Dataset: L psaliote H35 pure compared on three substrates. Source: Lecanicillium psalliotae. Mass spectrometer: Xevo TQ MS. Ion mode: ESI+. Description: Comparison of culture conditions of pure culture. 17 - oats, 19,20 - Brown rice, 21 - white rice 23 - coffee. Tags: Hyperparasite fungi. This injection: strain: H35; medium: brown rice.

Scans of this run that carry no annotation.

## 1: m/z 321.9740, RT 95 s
**Dominant (30-100%)** 308.0335, 290.0233, 276.0077
**Intermediate (10-30%)** 307.0385, 304.0425, 290.0415, 289.0432, 281.0425, 259.0170, 251.0206, 236.8718
**Minor (0-10%)** 303.0594, 282.2877, 281.0895, 233.9002, 188.9766, 181.0146, 123.0607

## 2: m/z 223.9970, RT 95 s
**Dominant (30-100%)** 207.0307, 206.0442, 185.9840, 185.0031, 162.0522, 160.0394, 142.9063, 132.0439, 97.9676
**Intermediate (10-30%)** 206.0071, 205.0165, 188.0327, 183.9339, 183.0223, 153.0979, 141.9918, 127.9650, 112.0379

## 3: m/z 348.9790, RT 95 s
**Dominant (30-100%)** 335.0319, 332.0295, 331.0604, 316.0327, 315.0489, 314.2045, 302.0221, 290.0042, 261.9922, 260.9681, 243.9917, 211.0643, 203.0365, 168.8713, 132.9882
**Intermediate (10-30%)** 292.9938, 262.9818, 146.9700

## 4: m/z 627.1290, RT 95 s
**Dominant (30-100%)** 609.0908, 592.0687, 591.0760, 581.0944, 573.0574, 569.0266, 564.0756, 563.0813, 552.0178, 551.0123, 533.0155, 437.0520
**Intermediate (10-30%)** 610.0932, 563.0594, 523.0220, 491.0238, 303.0205, 301.9276

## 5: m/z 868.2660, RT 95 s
**Dominant (30-100%)** 627.0905, 610.0765, 609.0757, 608.0716, 591.0610, 563.0732, 522.0606, 206.0459
**Intermediate (10-30%)** 757.8405, 628.1060, 611.0947, 592.0594, 591.0821, 564.0624, 504.0305, 498.0851, 483.4663, 335.0371

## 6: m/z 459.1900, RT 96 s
**Dominant (30-100%)** 372.0683, 345.1303, 328.1039, 327.9449, 321.0189, 319.9943, 293.0197, 252.1489, 244.1210
**Intermediate (10-30%)** 403.0373, 388.0277, 386.0207, 378.0088, 376.0186, 375.0139, 329.1089, 317.0230, 226.0342

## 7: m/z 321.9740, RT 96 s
**Dominant (30-100%)** 308.0341, 290.0236
**Intermediate (10-30%)** 304.0388, 277.0049, 276.0026, 248.0054, 231.9651, 147.0790
**Minor (0-10%)** 313.0976, 307.0436, 289.0257, 288.9791, 265.0262, 245.0379, 233.0509, 222.0138, 199.8749, 114.9481

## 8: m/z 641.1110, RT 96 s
**Dominant (30-100%)** 627.0877, 607.0687, 605.0579, 605.0306, 595.0638, 589.0532, 533.0610, 376.9288
**Intermediate (10-30%)** 623.0575, 608.0630, 607.1119, 606.0641, 577.0651, 561.0742, 551.0676, 523.0305, 522.0413, 496.9618

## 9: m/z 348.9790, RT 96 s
**Dominant (30-100%)** 333.0122, 332.0329, 320.0760, 317.0131, 306.9698, 305.0295, 304.0345, 290.0262, 290.0050, 289.9899, 288.9997, 262.9787, 261.9763, 187.9940
**Intermediate (10-30%)** 335.0303, 305.0688, 260.9660, 255.0264

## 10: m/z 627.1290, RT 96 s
**Dominant (30-100%)** 592.0818, 591.0768, 569.0278, 563.0753, 551.0196, 523.0228
**Intermediate (10-30%)** 609.0721, 573.0636, 552.0241, 549.0092, 524.0076, 508.5336, 476.8624, 406.0120, 387.9899, 348.9782, 266.0229, 189.0374

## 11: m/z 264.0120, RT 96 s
**Dominant (30-100%)** 136.0627
**Intermediate (10-30%)** 245.0239, 244.0397, 237.0376, 232.0323, 224.0172, 218.0475, 217.0472, 207.0193, 205.0489, 201.1343, 195.0290, 182.9055, 180.0404, 180.0307, 161.1273, 152.0403, 136.1391

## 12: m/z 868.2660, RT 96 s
**Dominant (30-100%)** 627.0923, 609.0817, 591.0717
**Intermediate (10-30%)** 832.1957, 628.1228, 626.4920, 610.0995, 607.0942, 592.0789, 573.0485, 563.0634, 522.0273, 504.0535
**Minor (0-10%)** 627.0590, 592.0389, 522.0690, 431.0447, 206.0377

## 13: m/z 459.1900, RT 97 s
**Dominant (30-100%)** 425.9845, 422.9956, 377.0116, 349.0095, 337.1804, 328.1041, 321.0239
**Intermediate (10-30%)** 419.0257, 418.0510, 416.0355, 396.0151, 368.0906, 345.1413, 345.1279, 342.0309, 301.0235, 300.9032, 288.9662

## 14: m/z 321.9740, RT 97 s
**Dominant (30-100%)** 308.0318, 290.0235
**Intermediate (10-30%)** 305.0157, 277.0160
**Minor (0-10%)** 307.0410, 304.0316, 276.0145, 276.0007, 275.2282, 261.9693, 261.0364, 254.9967, 236.9793, 220.9309, 179.0288, 174.9587, 104.0472, 84.0568

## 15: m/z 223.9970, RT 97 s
**Dominant (30-100%)** 207.0314, 206.0427, 188.0348, 165.0573, 160.0391, 141.9592, 132.0451, 97.9707
**Intermediate (10-30%)** 204.9496, 185.0102, 183.9283, 183.0223, 162.0575, 142.9078, 140.9627, 124.9382, 124.8946, 93.0698

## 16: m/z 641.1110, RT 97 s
**Dominant (30-100%)** 609.0961, 605.0463, 595.0608, 589.0412, 579.0854, 579.0563, 577.0556, 521.0381, 377.0175, 343.0690
**Intermediate (10-30%)** 623.0475, 606.0631, 580.0659, 561.0611, 551.0984, 516.9997, 482.9985, 208.0473

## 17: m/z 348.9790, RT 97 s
**Dominant (30-100%)** 335.0367, 333.0783, 330.0618, 306.9728, 305.0458, 304.0420, 290.0188, 289.9976, 287.0741, 282.1637, 262.9851, 261.9831, 256.9828, 243.9937, 234.0705, 227.0520, 201.0343, 159.0282

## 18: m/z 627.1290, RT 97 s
**Dominant (30-100%)** 610.0771, 591.0703, 551.0132, 523.0357
**Intermediate (10-30%)** 609.0892, 592.0741, 573.0545, 572.9840, 563.0810, 563.0634, 552.0137, 550.0449, 533.0002, 524.0196, 519.0739, 504.9787, 405.9973, 368.0344

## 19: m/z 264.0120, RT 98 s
**Dominant (30-100%)** 136.0604
**Intermediate (10-30%)** 248.9846, 247.9005, 246.0310, 236.0684, 223.0631, 219.0645, 217.0290, 207.0601, 180.0404, 164.9479, 136.0733
**Minor (0-10%)** 246.0480, 218.1996, 207.0326, 200.0955, 152.0457, 137.1306

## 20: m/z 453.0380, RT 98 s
**Dominant (30-100%)** 406.0565, 394.9912, 391.0675, 347.0244, 333.0269, 332.0541, 332.0257, 329.9757, 328.9761, 322.0087, 319.9824, 317.0270, 290.2436, 275.0551, 248.0195, 247.0309, 239.9542, 111.0787

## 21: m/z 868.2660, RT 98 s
**Dominant (30-100%)** 627.0903, 610.0848, 609.0853, 592.0643, 591.0736
**Intermediate (10-30%)** 629.1014, 628.0972, 626.0701, 607.0602, 563.0752, 522.0574, 504.0461
**Minor (0-10%)** 643.0878, 573.0757, 540.0899, 540.0596, 504.0597, 468.1054

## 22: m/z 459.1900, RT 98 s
**Dominant (30-100%)** 444.0901, 377.0079, 328.1069, 276.9683, 243.0092
**Intermediate (10-30%)** 445.1036, 417.0180, 393.9511, 385.0480, 378.0099, 377.2838, 359.9525, 323.9631, 321.0655, 321.0153, 304.0119, 259.9742, 201.0251

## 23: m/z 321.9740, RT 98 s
**Dominant (30-100%)** 308.0335, 290.0223
**Intermediate (10-30%)** 308.0532, 304.0318, 277.0259, 276.0104
**Minor (0-10%)** 305.0275, 304.0518, 283.9907, 282.0427, 275.9934, 261.0168, 235.0284, 232.0160, 200.9960, 188.0363, 175.9688, 132.9576

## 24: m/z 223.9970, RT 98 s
**Dominant (30-100%)** 207.0317, 206.0423, 188.0314, 183.9345, 160.0388, 142.9043, 132.0441
**Intermediate (10-30%)** 206.0044, 185.0437, 185.0067, 184.0600, 181.9969, 156.0181, 141.0093, 139.9778, 133.0471, 128.0348, 97.9677

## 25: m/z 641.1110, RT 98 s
**Dominant (30-100%)** 623.0690, 616.2676, 608.0677, 607.0793, 607.0548, 605.0538, 589.0475, 563.0753, 553.6709, 551.0858, 357.9107, 206.0435, 184.9971
**Intermediate (10-30%)** 567.0628, 472.0021, 435.0395, 355.0026, 188.0407

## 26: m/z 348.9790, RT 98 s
**Dominant (30-100%)** 333.0569, 332.0343, 317.0254, 304.0409, 297.0575, 290.0191, 289.9935, 278.9717, 262.9858, 261.9729, 243.9906, 243.0040, 207.9564, 199.9999, 164.9771, 157.0102
**Intermediate (10-30%)** 319.0425, 252.0092

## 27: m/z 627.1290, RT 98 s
**Dominant (30-100%)** 609.0778, 551.0114, 288.0432
**Intermediate (10-30%)** 591.0781, 573.0833, 573.0587, 573.0336, 563.0703, 554.0244, 552.0199, 534.0117, 524.0043, 523.0277, 517.0746, 387.9721, 376.1081, 358.0880, 332.9818

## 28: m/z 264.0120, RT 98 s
**Dominant (30-100%)** 225.0001, 223.0675, 222.0187, 207.0313, 192.0767, 136.0604, 111.0815
**Intermediate (10-30%)** 232.0150, 226.0320, 223.0244, 219.0544, 218.0594, 192.0025, 180.0404, 167.0285, 155.0312, 152.0479, 126.9757

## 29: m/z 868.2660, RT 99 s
**Dominant (30-100%)** 627.0920, 609.0806, 591.0701
**Intermediate (10-30%)** 610.0883, 592.0675, 591.1105, 573.0614, 563.0688, 559.0845, 522.0557, 504.0444, 206.0406
**Minor (0-10%)** 626.0762, 608.0712, 565.0840, 563.0905, 540.0683, 538.9886

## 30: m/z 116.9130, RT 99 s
**Dominant (30-100%)** 102.0126, 60.9862

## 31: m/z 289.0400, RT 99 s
**Dominant (30-100%)** 275.0515, 275.0389, 235.0602, 207.0343
**Intermediate (10-30%)** 274.0363, 270.0378, 262.0819, 249.9509, 247.0240, 246.0583, 229.1191, 227.2457, 218.0546, 207.0593, 207.0205, 191.0295, 180.0412, 152.0499

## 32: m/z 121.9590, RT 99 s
**Dominant (30-100%)** 96.0831

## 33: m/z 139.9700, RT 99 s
**Dominant (30-100%)** 122.0234
**Intermediate (10-30%)** 102.0123
**Minor (0-10%)** 123.0292, 98.9595, 94.0284, 78.0341

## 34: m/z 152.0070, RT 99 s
**Dominant (30-100%)** 110.0586, 92.0487
**Intermediate (10-30%)** 137.0105, 113.9629, 111.0815
**Minor (0-10%)** 136.0331, 133.0403, 126.0523, 119.0532, 115.0000, 112.0202, 111.0602, 111.0497, 108.0443, 106.9886, 96.0422, 79.0521, 78.9992

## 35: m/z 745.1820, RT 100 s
**Dominant (30-100%)** 522.0626, 505.0543, 504.0479, 473.0154, 206.0448
**Intermediate (10-30%)** 727.1045, 709.0884, 554.0579, 547.9124, 540.0847, 523.0748, 507.0774, 504.0860, 490.1476, 459.0531, 421.9715, 418.0551, 162.0503

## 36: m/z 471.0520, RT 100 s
**Dominant (30-100%)** 435.0388
**Intermediate (10-30%)** 453.0509, 436.0404
**Minor (0-10%)** 454.0491, 269.0669

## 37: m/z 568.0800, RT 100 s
**Dominant (30-100%)** 522.0597, 505.0497, 504.0462
**Intermediate (10-30%)** 554.3000, 540.0944, 523.0637, 506.0453, 437.1691, 290.0161, 206.0403, 188.0334, 136.9706
**Minor (0-10%)** 541.0802, 444.9893, 406.0709, 374.0564, 363.0084, 270.0057

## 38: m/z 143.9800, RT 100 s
**Dominant (30-100%)** 130.0091, 120.0224, 102.0124
**Intermediate (10-30%)** 138.0376, 117.0307, 116.0509, 104.0181, 89.0410, 86.0208, 79.0017, 78.9941
**Minor (0-10%)** 129.0656, 128.0632, 127.9875, 117.0521, 112.0454, 103.0539, 98.0591

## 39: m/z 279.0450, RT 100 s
**Dominant (30-100%)** 201.0464
**Intermediate (10-30%)** 202.0482

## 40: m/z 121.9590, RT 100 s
**Dominant (30-100%)** 109.0500, 78.0328

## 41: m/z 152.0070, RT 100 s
**Dominant (30-100%)** 113.9628, 110.0594, 92.0485
**Intermediate (10-30%)** 136.0402, 135.0322, 134.0625, 125.0477, 124.0392, 112.1184, 92.0565, 72.9347
**Minor (0-10%)** 140.0453, 136.0169, 111.9759, 111.9670, 111.0635, 79.0515, 69.0497

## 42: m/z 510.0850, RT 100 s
**Dominant (30-100%)** 464.9988, 261.9738
**Intermediate (10-30%)** 492.0717, 475.0515, 474.0550, 467.0090, 466.0097, 464.9802, 450.9781, 445.0986, 421.0125, 405.0402, 389.0404, 377.0204, 345.9716, 335.0286, 253.0171, 221.0234

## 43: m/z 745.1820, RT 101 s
**Dominant (30-100%)** 522.0632, 504.0560, 476.0548, 206.0418
**Intermediate (10-30%)** 727.0963, 709.1063, 542.1437, 540.0758, 523.0651, 505.0456, 494.0620, 473.0316, 471.0064, 435.0399, 403.0121, 306.7132, 206.0524, 137.0585

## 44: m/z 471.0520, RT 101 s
**Dominant (30-100%)** 435.0409
**Intermediate (10-30%)** 453.0473, 436.0444
**Minor (0-10%)** 455.0500, 454.0611, 369.9948

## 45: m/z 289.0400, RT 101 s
**Dominant (30-100%)** 275.0516, 264.0641, 130.1248
**Intermediate (10-30%)** 274.2452, 263.0569, 247.0538, 246.9957, 236.0768, 235.0613, 228.0357, 221.0520, 207.0639, 207.0265, 191.0343, 190.0656, 189.9075, 152.0485, 140.0416

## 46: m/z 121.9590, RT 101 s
**Dominant (30-100%)** 104.0495, 96.0865, 95.0501, 80.0468

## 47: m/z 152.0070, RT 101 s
**Dominant (30-100%)** 113.9640, 92.0486
**Intermediate (10-30%)** 138.0546, 135.0283, 134.0583, 133.0533, 133.0434, 125.0496, 125.0044, 111.0583, 110.0596
**Minor (0-10%)** 134.0669, 129.9893, 111.9710, 111.9627, 93.0575, 65.0383

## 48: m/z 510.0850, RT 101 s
**Dominant (30-100%)** 465.0052
**Intermediate (10-30%)** 484.0046, 474.0414, 466.0061, 430.0201, 421.0164, 399.0295, 377.0210, 377.0062, 336.0330, 274.9831, 261.0028
**Minor (0-10%)** 414.0724, 375.0156, 365.9266, 355.0456, 335.0305, 261.9741

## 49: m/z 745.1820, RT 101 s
**Dominant (30-100%)** 727.1053, 522.0619, 504.0478, 473.0300
**Intermediate (10-30%)** 728.0990, 709.0706, 540.0753, 523.0536, 520.0418, 506.0436, 505.0580, 494.0713, 474.0422, 435.0349, 336.0318, 287.0372, 207.0549, 206.0404

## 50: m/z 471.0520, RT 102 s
**Dominant (30-100%)** 435.0400
**Intermediate (10-30%)** 453.0493, 436.0457
**Minor (0-10%)** 454.0570, 437.0461, 391.0459, 151.0833

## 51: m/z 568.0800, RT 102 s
**Dominant (30-100%)** 522.0703, 505.0519, 504.0510, 466.0587, 406.0546, 206.0429
**Intermediate (10-30%)** 560.1328, 540.0956, 525.0692, 479.0791, 406.0742, 370.0324, 333.0227, 332.0248, 290.0360, 261.1177, 226.0544, 183.8219

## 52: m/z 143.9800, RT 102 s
**Dominant (30-100%)** 116.0485, 102.0126, 89.0414, 60.9862
**Intermediate (10-30%)** 130.0083, 128.0462, 103.1096, 103.0008, 101.0722, 88.9803, 86.0185, 78.9961
**Minor (0-10%)** 127.9833, 118.0715, 117.0292, 103.0156, 101.0403, 89.0329

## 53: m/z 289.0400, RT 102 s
**Dominant (30-100%)** 275.0594, 264.0651, 264.0508, 246.0556, 245.0446, 236.0676, 219.0557, 207.0220, 180.0396
**Intermediate (10-30%)** 274.0410, 263.0573, 255.0230, 249.0263, 229.0412, 208.0362, 183.0197, 163.0764, 151.0367

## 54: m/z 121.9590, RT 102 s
**Dominant (30-100%)** 96.0471, 78.0349, 65.0414

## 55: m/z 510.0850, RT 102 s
**Dominant (30-100%)** 465.0015, 421.0146, 377.0232
**Intermediate (10-30%)** 495.0718, 493.0720, 492.0643, 466.0052, 421.0007, 419.0107, 401.0243, 379.1457, 354.9922, 259.9689, 206.0389
**Minor (0-10%)** 473.0270, 446.9950, 305.9603, 261.9709

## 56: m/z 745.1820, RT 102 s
**Dominant (30-100%)** 728.1103, 727.0942, 540.0622, 522.0849, 522.0573, 504.0564, 473.0264, 435.0392, 206.0447
**Intermediate (10-30%)** 709.0988, 523.0687, 505.0452, 474.0305, 455.0131, 402.0458, 387.0013, 364.0408, 160.0394

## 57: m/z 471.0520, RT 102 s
**Dominant (30-100%)** 435.0393
**Intermediate (10-30%)** 453.0511, 436.0422
**Minor (0-10%)** 471.0510, 455.0619, 454.0575, 437.0411, 261.9716

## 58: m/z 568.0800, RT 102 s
**Dominant (30-100%)** 523.0671, 522.0632, 505.0536, 504.0509, 406.0560, 392.9933, 297.0100
**Intermediate (10-30%)** 506.0400, 479.9804, 470.9008, 439.1677, 364.0493, 347.0322, 333.0161, 206.0365, 162.0132
**Minor (0-10%)** 363.0131, 290.0266

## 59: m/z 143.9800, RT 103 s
**Dominant (30-100%)** 116.0504, 102.0153
**Intermediate (10-30%)** 142.0803, 130.0096, 124.9233, 78.9986
**Minor (0-10%)** 128.9893, 120.0257, 119.0806, 117.0684, 116.0081, 105.0311, 103.0130, 102.9532, 100.9589, 91.0574, 86.0186, 60.9837

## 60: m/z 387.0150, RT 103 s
**Dominant (30-100%)** 305.9678, 261.9795
**Intermediate (10-30%)** 363.0334, 345.0262, 345.0142, 262.9859, 259.9683
**Minor (0-10%)** 371.0480, 349.0090, 346.9907, 346.0168, 325.0325, 303.9776, 293.0180, 279.1881, 277.1165, 245.0322, 243.9659

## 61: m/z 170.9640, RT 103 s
**Dominant (30-100%)** 154.9949, 153.0210, 147.0132, 135.0225, 132.0459, 130.9937, 130.0156, 130.0043, 129.9690, 129.0137, 127.0435, 124.0462, 96.9623, 78.9992, 77.0367
**Intermediate (10-30%)** 146.0605, 110.0977, 107.0411

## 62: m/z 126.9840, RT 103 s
**Dominant (30-100%)** 96.0083
**Intermediate (10-30%)** 112.0464
**Minor (0-10%)** 104.0569, 103.0573, 81.0402, 69.0134, 68.0169

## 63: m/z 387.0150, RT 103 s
**Dominant (30-100%)** 305.9715, 261.9767
**Intermediate (10-30%)** 369.0256, 345.0283, 345.0128, 303.9739, 259.9600
**Minor (0-10%)** 373.0648, 353.2273, 351.2131, 345.0593, 306.9734, 262.9782, 262.1646, 259.9854, 243.9688, 231.0411, 169.0411

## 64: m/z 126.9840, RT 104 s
**Dominant (30-100%)** 96.0081
**Intermediate (10-30%)** 108.0407, 97.0137
**Minor (0-10%)** 112.0374, 110.0417, 95.0220, 71.0294, 70.0247

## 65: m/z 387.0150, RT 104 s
**Dominant (30-100%)** 305.9672, 261.9795
**Intermediate (10-30%)** 369.0235, 345.0223, 259.9856, 259.9639
**Minor (0-10%)** 371.0456, 370.0323, 368.2328, 353.9912, 325.0421, 306.9779, 262.9818, 260.9630, 249.9830, 229.0784, 217.9623, 188.0369

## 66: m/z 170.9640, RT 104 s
**Dominant (30-100%)** 145.0903, 132.0445, 130.9928, 130.0094, 114.9974, 102.0113, 87.0016
**Intermediate (10-30%)** 156.0605, 154.9993, 154.0405, 143.0397, 131.0134, 129.9743, 111.0577, 98.0016, 96.9582, 84.0480, 68.0060

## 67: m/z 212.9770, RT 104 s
**Dominant (30-100%)** 198.0366, 173.0086, 172.0173, 171.0216, 82.9578
**Intermediate (10-30%)** 194.0465, 194.0338, 174.0225, 173.9591, 170.0388, 163.9908, 155.0028, 154.9893, 153.0791, 153.0256, 150.0046, 130.9960, 128.0336

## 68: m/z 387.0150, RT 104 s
**Dominant (30-100%)** 305.9704, 261.9786
**Intermediate (10-30%)** 369.0217, 345.0091, 307.9762, 306.9702, 277.9759, 262.9868, 259.9602, 213.9487
**Minor (0-10%)** 371.0344, 369.0370, 346.0248, 321.0166, 262.9713, 225.9579, 187.9638, 172.9203

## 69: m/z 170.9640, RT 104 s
**Dominant (30-100%)** 152.0419, 146.0611, 132.0465, 129.0693, 129.0117, 128.9515, 113.9620, 112.9603, 112.0775, 96.9592, 88.9802, 87.0028, 86.0214, 78.0410
**Intermediate (10-30%)** 146.9646, 130.0071, 127.0365, 116.0231

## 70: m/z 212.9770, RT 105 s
**Dominant (30-100%)** 197.0018, 173.1292, 173.0044, 172.0237, 171.0261
**Intermediate (10-30%)** 196.0570, 195.0455, 181.0703, 171.0146, 170.9829, 156.0263, 155.0317, 151.0066, 128.9690, 125.0760, 121.0057, 108.9708, 100.0106

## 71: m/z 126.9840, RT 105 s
**Dominant (30-100%)** 96.0081
**Intermediate (10-30%)** 70.0325
**Minor (0-10%)** 82.0261

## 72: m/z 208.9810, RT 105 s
**Dominant (30-100%)** 191.0337
**Intermediate (10-30%)** 171.0247, 169.0050, 146.0464, 135.0437
**Minor (0-10%)** 194.0839, 194.0441, 193.0544, 192.0318, 190.0333, 188.8082, 170.9793, 169.0895, 166.9571, 163.0366, 162.0553, 143.1452, 83.0164

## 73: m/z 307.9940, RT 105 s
**Dominant (30-100%)** 294.0185, 276.0082, 248.0112
**Intermediate (10-30%)** 292.0530, 266.0249, 264.0625, 232.0181
**Minor (0-10%)** 293.0205, 292.0368, 290.0303, 275.0532, 274.0439, 249.0144, 236.0741, 236.0626, 232.0017, 191.0289, 180.0414

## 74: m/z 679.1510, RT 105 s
**Dominant (30-100%)** 661.0876, 522.0657, 504.0544, 438.0406
**Intermediate (10-30%)** 662.0964, 524.0643, 522.0450, 505.0515, 495.0702, 457.0523, 456.0464, 439.0465, 422.0211, 421.0032, 412.0575, 399.0131, 392.0197, 369.0302
